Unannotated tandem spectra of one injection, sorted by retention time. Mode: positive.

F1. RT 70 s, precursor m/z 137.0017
strong (>30%): 116.0047 107.0004
medium (5-30%): 135.0958 134.9783 125.0097 124.0291 121.0400 118.1133 117.0087 115.9627 107.9936 99.9898 98.9954 97.9947

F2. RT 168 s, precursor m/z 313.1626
strong (>30%): 313.1626
medium (5-30%): 311.1508 311.0528 298.1287 269.0609 268.7020 260.9047 260.0280 237.2322 162.9706 125.0597 124.9907 123.9384 93.0738

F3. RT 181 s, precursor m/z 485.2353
strong (>30%): 485.2345 470.2911 413.2657
medium (5-30%): 467.2906 456.7459 430.3102 425.1730 362.1362 337.2482 317.1271 243.0573 193.0484 159.1172 138.9745

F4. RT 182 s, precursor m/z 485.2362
strong (>30%): 485.2346
medium (5-30%): 483.0475 482.1208 470.2913 444.5381 433.7090 431.3072 413.2608 412.3463 282.9247 249.1885 158.9691 147.1204 147.0625

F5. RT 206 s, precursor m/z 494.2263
strong (>30%): 494.2277
medium (5-30%): 492.2278 491.2939 458.3174 455.0684 442.2929 264.1941 217.8903 195.1807
weak (<5%): 433.0883 371.9573 228.0699 221.0979 219.1140

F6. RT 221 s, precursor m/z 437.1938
strong (>30%): 437.1948
medium (5-30%): 421.8613 409.6607 398.0599 361.9934 361.2706 358.3679 350.8995 327.1819 291.1651 285.1760 265.1689 191.1294 131.0860

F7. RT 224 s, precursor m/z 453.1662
strong (>30%): 453.1673
medium (5-30%): 451.2596 451.2115 408.9359 387.1109 349.9979 341.1239 339.2191 329.2079 318.9130 219.1731 200.0060
weak (<5%): 373.1675 285.9594

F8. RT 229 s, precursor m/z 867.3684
strong (>30%): 453.1659
medium (5-30%): 833.4242 672.0176 546.5211 506.8561 456.1697 455.1680 454.1716 375.3774 307.1927 295.7260 273.1015 172.9898 170.0969

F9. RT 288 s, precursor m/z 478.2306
strong (>30%): 478.2316
medium (5-30%): 462.1736 443.9823 443.0268 434.8513 431.0545 423.1708 402.1843 377.7799 326.8982 315.0907 213.9494 152.9881 95.0525

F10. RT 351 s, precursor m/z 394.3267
strong (>30%): 394.3279
medium (5-30%): 392.3128 329.2124 318.9814 310.1782 129.9859
weak (<5%): 391.1355 388.2365 348.0917 333.2578 319.2414 309.2932 205.9116 188.8588

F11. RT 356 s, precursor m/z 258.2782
strong (>30%): 258.2790
medium (5-30%): 256.2978 256.2618 241.0432 240.9135 204.8820 201.1169 199.9334 190.9759 188.9830 174.9772 160.0608 133.1012 46.9775

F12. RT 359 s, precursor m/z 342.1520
strong (>30%): 342.1541
medium (5-30%): 339.2642 331.2376 314.0430 305.2784 298.2784 269.2455 263.1967 248.0479 231.2433 212.1054 167.0847 143.0205 82.9744

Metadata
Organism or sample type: Cyanobacteria
Acquired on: maXis
Preparation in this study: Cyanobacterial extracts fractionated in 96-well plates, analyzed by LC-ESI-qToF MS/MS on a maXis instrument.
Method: LC-ESI-qToF MS/MS, maXis
Title: Cyanobacteria
